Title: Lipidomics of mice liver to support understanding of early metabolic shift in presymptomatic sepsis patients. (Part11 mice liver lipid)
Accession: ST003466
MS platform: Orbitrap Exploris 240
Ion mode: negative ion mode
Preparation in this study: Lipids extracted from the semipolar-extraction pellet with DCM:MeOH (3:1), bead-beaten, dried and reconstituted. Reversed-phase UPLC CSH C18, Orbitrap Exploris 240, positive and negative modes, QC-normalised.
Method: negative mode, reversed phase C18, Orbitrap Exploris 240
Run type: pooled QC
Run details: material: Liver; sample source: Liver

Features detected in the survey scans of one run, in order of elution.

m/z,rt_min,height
323.909,20.76,1.7e5
367.906,20.91,3.1e5
394.891,20.93,2.1e5
435.894,20.94,2.1e5
306.919,20.96,6.1e5
238.932,20.96,5.1e5
512.878,20.96,1.9e5
568.840,20.96,1.8e5
636.827,20.96,1.7e5
376.903,20.96,1.6e5
578.869,20.97,6.5e5
442.894,20.97,4.6e5
605.888,20.97,2.3e5
503.881,20.97,2.0e5
240.929,20.97,1.8e5
704.814,20.97,1.6e5
646.856,20.98,5.6e5
510.881,20.98,5.4e5
374.906,20.98,4.6e5
308.916,20.98,2.1e5
673.875,20.98,2.0e5
714.843,20.99,4.3e5
782.830,20.99,3.9e5
850.818,20.99,3.5e5
225.897,20.99,2.0e5
1064.809,20.99,1.9e5
507.875,20.99,1.8e5
741.860,20.99,1.8e5
792.859,21.00,9.2e5
235.926,21.00,5.2e5
498.915,21.00,4.9e5
770.865,21.00,4.0e5
838.853,21.00,3.1e5
996.823,21.00,3.0e5
249.978,21.00,2.8e5
371.901,21.00,2.7e5
439.888,21.00,2.2e5
918.805,21.00,2.1e5
986.790,21.00,1.9e5
906.839,21.00,1.9e5
643.850,21.00,1.9e5
711.838,21.00,1.8e5
716.841,21.00,1.7e5
228.964,21.00,1.6e5
202.079,21.02,1.5e6
656.885,21.02,1.4e6
362.941,21.02,1.3e6
724.872,21.02,1.1e6
672.859,21.02,7.7e5
604.871,21.02,7.4e5
740.846,21.02,5.9e5
808.833,21.02,5.9e5
634.890,21.02,5.5e5
203.087,21.02,4.4e5
876.821,21.02,4.1e5
468.897,21.02,4.0e5
922.816,21.02,3.4e5
343.994,21.02,2.9e5
1012.797,21.02,2.8e5
594.842,21.02,2.0e5
1070.760,21.02,1.8e5
776.815,21.02,1.8e5
1080.784,21.02,1.7e5
203.074,21.02,1.6e5
294.953,21.03,9.4e5
582.880,21.03,6.4e5
536.884,21.03,6.2e5
650.867,21.03,6.0e5
860.847,21.03,5.7e5
566.903,21.03,5.6e5
928.835,21.03,5.4e5
786.841,21.03,5.1e5
430.928,21.03,4.9e5
702.877,21.03,4.9e5
310.931,21.03,4.4e5
854.828,21.03,3.9e5
944.808,21.03,2.9e5
798.810,21.03,2.4e5
990.803,21.03,2.3e5
400.909,21.03,2.0e5
870.803,21.03,1.9e5
332.922,21.03,1.7e5
226.966,21.04,9.4e5
514.893,21.04,5.9e5
718.854,21.04,5.3e5
730.822,21.04,3.0e5
866.798,21.04,2.6e5
734.828,21.04,2.5e5
802.816,21.04,2.2e5
666.841,21.04,2.1e5
1002.773,21.04,1.6e5
378.918,21.05,7.2e5
446.905,21.05,3.9e5
322.904,21.05,2.7e5
598.854,21.05,1.9e5
712.838,21.05,1.6e5
458.880,21.06,2.8e5
390.892,21.06,2.2e5
928.774,21.06,2.0e5
934.790,21.06,1.8e5
254.917,21.07,3.0e5
526.867,21.07,2.4e5
588.837,21.09,1.6e5
272.959,21.19,1.7e5
204.957,21.25,1.7e5
249.978,21.28,4.6e5
235.926,21.28,4.4e5
239.949,21.28,4.0e5
225.897,21.28,2.8e5
217.866,21.28,2.3e5
352.853,21.28,2.1e5
239.949,21.37,2.3e5
235.926,21.67,2.8e5
249.978,21.67,2.4e5
239.949,21.67,1.9e5
